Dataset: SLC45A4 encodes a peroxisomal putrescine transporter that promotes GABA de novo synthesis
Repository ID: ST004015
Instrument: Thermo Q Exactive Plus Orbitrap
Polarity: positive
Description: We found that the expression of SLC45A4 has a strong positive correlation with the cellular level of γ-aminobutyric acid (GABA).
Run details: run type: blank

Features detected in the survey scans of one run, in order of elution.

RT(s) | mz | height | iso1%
395 | 278.954 | 2.7e4 | -
395 | 142.122 | 2.6e4 | -
395 | 380.253 | 3.5e4 | -
395 | 187.107 | 2.2e4 | -
395 | 266.174 | 2.2e4 | -
396 | 155.154 | 2.9e4 | -
396 | 162.005 | 2.8e4 | -
396 | 197.960 | 2.5e4 | -
396 | 310.201 | 2.3e4 | -
396 | 98.097 | 2.1e4 | -
396 | 331.001 | 2.2e4 | -
397 | 162.907 | 4.0e4 | -
397 | 465.001 | 3.0e4 | -
397 | 149.013 | 2.8e4 | -
397 | 239.977 | 2.8e4 | -
397 | 235.012 | 2.4e4 | -
398 | 344.983 | 4.4e4 | -
398 | 365.135 | 2.8e4 | -
398 | 323.991 | 2.7e4 | -
398 | 408.285 | 2.2e4 | -
398 | 240.975 | 2.6e4 | -
398 | 183.101 | 2.2e4 | -
399 | 183.011 | 2.7e4 | -
399 | 140.999 | 2.2e4 | -
399 | 438.968 | 2.2e4 | -
399 | 306.263 | 2.1e4 | -
399 | 265.955 | 3.7e4 | -
399 | 362.982 | 2.7e4 | -
399 | 237.169 | 2.6e4 | -
399 | 316.985 | 2.2e4 | -
399 | 322.258 | 2.1e4 | -
400 | 502.973 | 2.6e4 | -
400 | 155.106 | 2.5e4 | -
400 | 367.238 | 2.4e4 | -
400 | 98.097 | 2.3e4 | -
401 | 302.973 | 3.1e4 | -
401 | 144.102 | 2.7e4 | -
401 | 179.128 | 2.5e4 | -
401 | 240.999 | 4.3e4 | -
401 | 337.104 | 3.0e4 | -
401 | 249.001 | 2.5e4 | -
401 | 309.282 | 2.5e4 | -
401 | 438.967 | 2.4e4 | -
401 | 107.070 | 2.2e4 | -
402 | 117.087 | 2.4e4 | -
402 | 131.082 | 2.1e4 | -
402 | 140.986 | 2.1e4 | -
402 | 185.117 | 2.5e4 | -
402 | 365.018 | 2.4e4 | -
403 | 84.081 | 3.7e4 | -
403 | 225.997 | 2.9e4 | -
403 | 422.289 | 2.7e4 | -
403 | 365.135 | 2.4e4 | -
403 | 158.117 | 2.4e4 | -
403 | 155.118 | 2.3e4 | -
403 | 214.179 | 2.2e4 | -
403 | 140.999 | 2.3e4 | -
403 | 141.138 | 4.0e4 | -
403 | 103.087 | 2.9e4 | -
403 | 240.143 | 2.6e4 | -
403 | 197.960 | 2.3e4 | -
403 | 243.083 | 2.2e4 | -
404 | 278.954 | 3.0e4 | -
404 | 155.154 | 3.0e4 | -
404 | 201.996 | 2.5e4 | -
404 | 267.171 | 2.4e4 | -
404 | 228.971 | 2.1e4 | -
404 | 112.076 | 2.6e4 | -
404 | 202.143 | 2.1e4 | -
405 | 263.984 | 3.1e4 | -
405 | 306.263 | 2.4e4 | -
405 | 378.960 | 2.2e4 | -
405 | 246.170 | 2.2e4 | -
405 | 147.162 | 3.6e4 | -
406 | 90.055 | 3.9e4 | -
406 | 157.170 | 2.7e4 | -
406 | 196.918 | 2.2e4 | -
406 | 225.196 | 3.2e4 | -
407 | 95.061 | 2.3e4 | -
407 | 210.148 | 2.3e4 | -
407 | 196.952 | 2.3e4 | -
407 | 264.976 | 2.7e4 | -
407 | 144.102 | 2.7e4 | -
407 | 94.071 | 2.3e4 | -
407 | 101.108 | 2.5e4 | -
407 | 358.200 | 2.4e4 | -
407 | 408.285 | 2.3e4 | -
408 | 420.278 | 2.6e4 | -
408 | 367.237 | 2.5e4 | -
408 | 239.665 | 2.2e4 | -
408 | 161.096 | 2.5e4 | -
408 | 338.341 | 2.3e4 | -
408 | 167.117 | 2.1e4 | -
408 | 331.001 | 2.1e4 | -
409 | 449.336 | 2.5e4 | -
409 | 107.070 | 2.4e4 | -
409 | 155.106 | 2.3e4 | -
410 | 185.080 | 2.1e4 | -
410 | 91.055 | 2.1e4 | -
410 | 228.971 | 2.1e4 | -
410 | 132.077 | 4.1e4 | -
410 | 203.056 | 2.3e4 | -
410 | 196.004 | 2.1e4 | -
410 | 207.027 | 3.1e4 | -
410 | 183.011 | 2.3e4 | -
411 | 438.967 | 2.4e4 | -
411 | 378.959 | 2.3e4 | -
411 | 102.055 | 4.4e4 | -
411 | 237.028 | 2.3e4 | -
413 | 152.128 | 2.5e4 | -
413 | 296.206 | 2.4e4 | -
413 | 149.013 | 2.4e4 | -
413 | 183.101 | 2.1e4 | -
413 | 182.138 | 2.1e4 | -
413 | 116.126 | 2.8e4 | -
413 | 196.918 | 2.3e4 | -
413 | 214.180 | 2.2e4 | -
414 | 187.107 | 2.5e4 | -
414 | 274.273 | 2.1e4 | -
414 | 241.016 | 2.4e4 | -
414 | 323.189 | 2.7e4 | -
414 | 441.981 | 2.4e4 | -
414 | 251.046 | 2.2e4 | -
415 | 198.112 | 2.2e4 | -
415 | 295.157 | 2.2e4 | -
415 | 237.169 | 2.1e4 | -
415 | 326.998 | 4.7e4 | -
415 | 186.024 | 3.5e4 | -
415 | 344.013 | 2.8e4 | -
415 | 195.031 | 2.7e4 | -
415 | 114.066 | 3.0e4 | -
415 | 98.060 | 2.6e4 | -
415 | 173.128 | 2.3e4 | -
416 | 229.067 | 2.4e4 | -
416 | 266.196 | 2.4e4 | -
416 | 338.341 | 2.7e4 | -
416 | 148.097 | 2.6e4 | -
416 | 184.024 | 2.6e4 | -
416 | 332.990 | 2.6e4 | -
416 | 115.075 | 2.5e4 | -
416 | 142.122 | 2.5e4 | -
416 | 278.954 | 2.5e4 | -
416 | 249.169 | 2.3e4 | -
416 | 243.083 | 2.1e4 | -
417 | 181.133 | 2.8e4 | -
417 | 140.999 | 2.8e4 | -
417 | 309.282 | 2.7e4 | -
417 | 330.263 | 2.3e4 | -
417 | 356.989 | 2.8e4 | -
417 | 157.169 | 2.6e4 | -
417 | 117.139 | 2.2e4 | -
417 | 331.001 | 2.2e4 | -
417 | 441.981 | 2.1e4 | -
418 | 138.055 | 2.4e4 | -
418 | 91.055 | 2.4e4 | -
418 | 98.097 | 2.3e4 | -
418 | 155.106 | 2.3e4 | -
418 | 181.982 | 4.0e4 | -
418 | 180.102 | 2.2e4 | -
418 | 235.012 | 2.2e4 | -
419 | 202.026 | 4.3e4 | -
419 | 325.036 | 3.3e4 | -
419 | 203.056 | 2.6e4 | -
419 | 229.235 | 2.3e4 | -
419 | 342.034 | 3.1e4 | -
419 | 228.971 | 2.5e4 | -
419 | 244.133 | 2.5e4 | -
419 | 283.015 | 2.3e4 | -
419 | 201.996 | 2.2e4 | -
420 | 497.958 | 2.1e4 | -
420 | 464.372 | 2.1e4 | -
421 | 76.076 | 3.3e4 | -
421 | 359.991 | 4.2e4 | -
421 | 316.985 | 3.8e4 | -
421 | 441.004 | 3.1e4 | -
421 | 240.020 | 2.5e4 | -
421 | 398.975 | 5.0e4 | -
421 | 274.974 | 3.5e4 | -
421 | 372.942 | 2.8e4 | -
421 | 249.169 | 2.1e4 | -
422 | 162.005 | 2.9e4 | -
422 | 226.047 | 2.6e4 | -
422 | 117.087 | 2.2e4 | -
422 | 240.143 | 2.4e4 | -
422 | 161.096 | 2.4e4 | -
422 | 185.080 | 2.2e4 | -
422 | 283.008 | 5.1e4 | -
422 | 127.123 | 4.5e4 | -
422 | 316.001 | 3.6e4 | -
422 | 195.044 | 3.5e4 | -
422 | 257.959 | 3.3e4 | -
422 | 142.086 | 3.2e4 | -
422 | 102.034 | 3.1e4 | -
422 | 326.021 | 2.7e4 | -
422 | 413.969 | 2.7e4 | -
422 | 344.227 | 2.2e4 | -
423 | 397.991 | 5.1e4 | -
423 | 214.953 | 5.0e4 | -
423 | 214.987 | 4.8e4 | -
423 | 571.931 | 3.8e4 | -
423 | 337.983 | 2.8e4 | -
423 | 396.881 | 2.3e4 | -
423 | 295.157 | 2.2e4 | -
423 | 80.989 | 2.8e4 | -
423 | 114.066 | 2.3e4 | -
424 | 146.092 | 3.4e4 | -
424 | 176.023 | 3.2e4 | -
424 | 196.952 | 2.6e4 | -
424 | 356.965 | 2.6e4 | -
424 | 210.133 | 3.3e4 | -
424 | 438.967 | 2.9e4 | -
424 | 101.108 | 2.5e4 | -
424 | 266.196 | 2.5e4 | -
424 | 309.282 | 2.3e4 | -
424 | 149.013 | 2.2e4 | -
425 | 187.107 | 2.4e4 | -
425 | 296.206 | 2.4e4 | -
425 | 355.905 | 3.3e4 | -
425 | 91.053 | 2.4e4 | -
425 | 202.143 | 2.3e4 | -
426 | 396.932 | 4.8e4 | -
426 | 298.986 | 3.6e4 | -
426 | 167.154 | 2.6e4 | -
426 | 185.117 | 2.7e4 | -
426 | 229.068 | 2.5e4 | -
426 | 198.148 | 2.1e4 | -
427 | 241.016 | 2.6e4 | -
427 | 210.148 | 2.4e4 | -
427 | 128.071 | 3.7e4 | -
427 | 264.976 | 3.0e4 | -
427 | 109.101 | 2.4e4 | -
428 | 437.908 | 2.6e4 | -
428 | 202.143 | 2.4e4 | -
429 | 267.171 | 2.9e4 | -
429 | 131.082 | 2.8e4 | -
429 | 243.083 | 2.6e4 | -
429 | 138.055 | 2.6e4 | -
429 | 167.118 | 2.3e4 | -
429 | 322.258 | 2.1e4 | -
429 | 396.881 | 3.0e4 | -
429 | 290.195 | 2.1e4 | -
429 | 140.107 | 3.5e4 | -
429 | 408.285 | 3.2e4 | -
429 | 152.070 | 2.6e4 | -
429 | 230.175 | 2.2e4 | -
429 | 222.965 | 2.1e4 | -
430 | 329.243 | 3.9e4 | -
430 | 186.148 | 2.7e4 | -
430 | 156.149 | 3.7e4 | -
430 | 112.076 | 3.1e4 | -
430 | 255.100 | 2.7e4 | -
430 | 142.122 | 2.6e4 | -
431 | 91.054 | 2.6e4 | -
431 | 262.164 | 4.6e4 | -
431 | 372.065 | 3.3e4 | -
431 | 218.154 | 2.7e4 | -
431 | 132.077 | 2.6e4 | -
431 | 266.196 | 2.5e4 | -
431 | 232.154 | 2.1e4 | -
432 | 102.034 | 2.2e4 | -
432 | 338.868 | 2.1e4 | -
432 | 109.101 | 2.4e4 | -
432 | 185.080 | 2.7e4 | -
432 | 98.097 | 2.3e4 | -
433 | 129.066 | 2.2e4 | -
433 | 141.066 | 3.5e4 | -
433 | 198.148 | 2.5e4 | -
433 | 238.179 | 2.5e4 | -
433 | 200.164 | 2.3e4 | -
434 | 560.191 | 2.8e4 | -
434 | 241.906 | 2.3e4 | -
434 | 131.082 | 2.3e4 | -
434 | 316.125 | 2.1e4 | -
434 | 437.345 | 4.3e4 | -
434 | 246.169 | 3.0e4 | -
434 | 155.106 | 3.0e4 | -
434 | 152.128 | 2.7e4 | -
434 | 295.158 | 2.6e4 | -
434 | 270.279 | 2.5e4 | -
434 | 204.123 | 2.2e4 | -
434 | 91.054 | 2.1e4 | -
434 | 257.099 | 2.1e4 | -
434 | 285.188 | 3.6e4 | -
434 | 350.216 | 2.9e4 | -
434 | 95.086 | 2.4e4 | -
435 | 355.258 | 3.1e4 | -
435 | 248.185 | 2.8e4 | -
435 | 432.387 | 4.7e4 | -
435 | 186.112 | 4.3e4 | -
435 | 218.138 | 2.3e4 | -
435 | 141.091 | 2.1e4 | -
436 | 88.051 | 2.5e4 | -
436 | 157.170 | 2.1e4 | -
436 | 229.198 | 3.7e4 | -
436 | 289.248 | 3.2e4 | -
436 | 183.101 | 2.7e4 | -
436 | 417.376 | 2.5e4 | -
436 | 97.065 | 2.4e4 | -
437 | 374.062 | 3.1e4 | -
437 | 179.118 | 2.1e4 | -
437 | 103.087 | 2.1e4 | -
437 | 209.153 | 3.1e4 | -
437 | 274.273 | 2.1e4 | -
438 | 98.060 | 3.0e4 | -
438 | 198.112 | 2.5e4 | -
438 | 154.122 | 2.2e4 | -
438 | 148.097 | 3.2e4 | -
438 | 215.125 | 2.4e4 | -
438 | 286.201 | 2.6e4 | -
438 | 149.013 | 2.3e4 | -
438 | 117.087 | 2.1e4 | -
438 | 137.025 | 2.1e4 | -
439 | 323.189 | 3.0e4 | -
439 | 296.170 | 2.2e4 | -
439 | 408.229 | 2.1e4 | -
440 | 464.372 | 3.0e4 | -
440 | 180.102 | 2.5e4 | -
440 | 227.175 | 2.3e4 | -
440 | 247.153 | 2.3e4 | -
440 | 169.122 | 2.1e4 | -
440 | 227.211 | 2.5e4 | -
441 | 310.201 | 3.2e4 | -
441 | 214.180 | 2.5e4 | -
442 | 184.889 | 2.8e4 | -
442 | 91.055 | 2.5e4 | -
442 | 266.174 | 2.9e4 | -
442 | 168.138 | 2.1e4 | -
442 | 187.107 | 2.1e4 | -
443 | 174.112 | 2.5e4 | -
443 | 155.118 | 2.5e4 | -
443 | 276.195 | 2.3e4 | -
443 | 95.061 | 2.3e4 | -
444 | 169.126 | 2.1e4 | -
445 | 165.091 | 3.2e4 | -
445 | 306.263 | 3.0e4 | -
445 | 307.247 | 2.4e4 | -
445 | 448.289 | 2.2e4 | -
445 | 85.042 | 2.1e4 | -
446 | 186.995 | 2.7e4 | -
446 | 337.104 | 2.7e4 | -
446 | 83.050 | 2.1e4 | -
446 | 308.206 | 2.2e4 | -
447 | 196.118 | 2.9e4 | -
447 | 358.200 | 2.9e4 | -
447 | 184.096 | 2.7e4 | -
447 | 227.183 | 2.3e4 | -
447 | 123.084 | 2.7e4 | -
448 | 149.013 | 2.5e4 | -
448 | 181.981 | 2.3e4 | -
448 | 172.169 | 2.7e4 | -
448 | 267.195 | 2.5e4 | -
448 | 264.180 | 2.4e4 | -
448 | 251.046 | 2.8e4 | -
449 | 377.887 | 2.2e4 | -
450 | 179.128 | 3.1e4 | -
450 | 244.263 | 2.5e4 | -
451 | 186.995 | 2.1e4 | -
452 | 257.099 | 2.2e4 | -
452 | 162.091 | 2.3e4 | -
453 | 309.282 | 2.6e4 | -
453 | 182.138 | 2.1e4 | -
454 | 107.967 | 4.9e4 | -
455 | 316.125 | 2.1e4 | -
455 | 154.122 | 2.2e4 | -
456 | 83.050 | 2.2e4 | -
458 | 255.100 | 4.0e4 | -
458 | 131.082 | 2.1e4 | -
459 | 249.205 | 2.6e4 | -
459 | 267.195 | 2.2e4 | -
460 | 179.118 | 2.1e4 | -
460 | 95.061 | 2.2e4 | -
463 | 210.148 | 2.4e4 | -
463 | 218.138 | 2.1e4 | -
464 | 296.206 | 2.4e4 | -
464 | 296.170 | 2.3e4 | -
466 | 224.128 | 3.8e4 | -
466 | 237.169 | 2.6e4 | -
467 | 388.253 | 2.2e4 | -
468 | 141.138 | 2.4e4 | -
468 | 167.154 | 2.3e4 | -
468 | 322.258 | 2.3e4 | -
468 | 137.025 | 2.1e4 | -
469 | 238.936 | 2.4e4 | -
470 | 382.968 | 2.2e4 | -
470 | 177.148 | 2.2e4 | -
470 | 154.122 | 2.2e4 | -
470 | 342.238 | 2.9e4 | -
470 | 162.091 | 2.2e4 | -
473 | 91.055 | 2.3e4 | -
473 | 260.925 | 2.1e4 | -
474 | 130.050 | 2.4e4 | -
474 | 225.997 | 2.1e4 | -
478 | 240.998 | 2.2e4 | -
479 | 302.243 | 2.1e4 | -
480 | 155.118 | 2.4e4 | -
480 | 176.023 | 2.1e4 | -
480 | 267.195 | 2.1e4 | -
481 | 210.133 | 2.1e4 | -
481 | 174.112 | 2.2e4 | -
482 | 138.055 | 2.1e4 | -
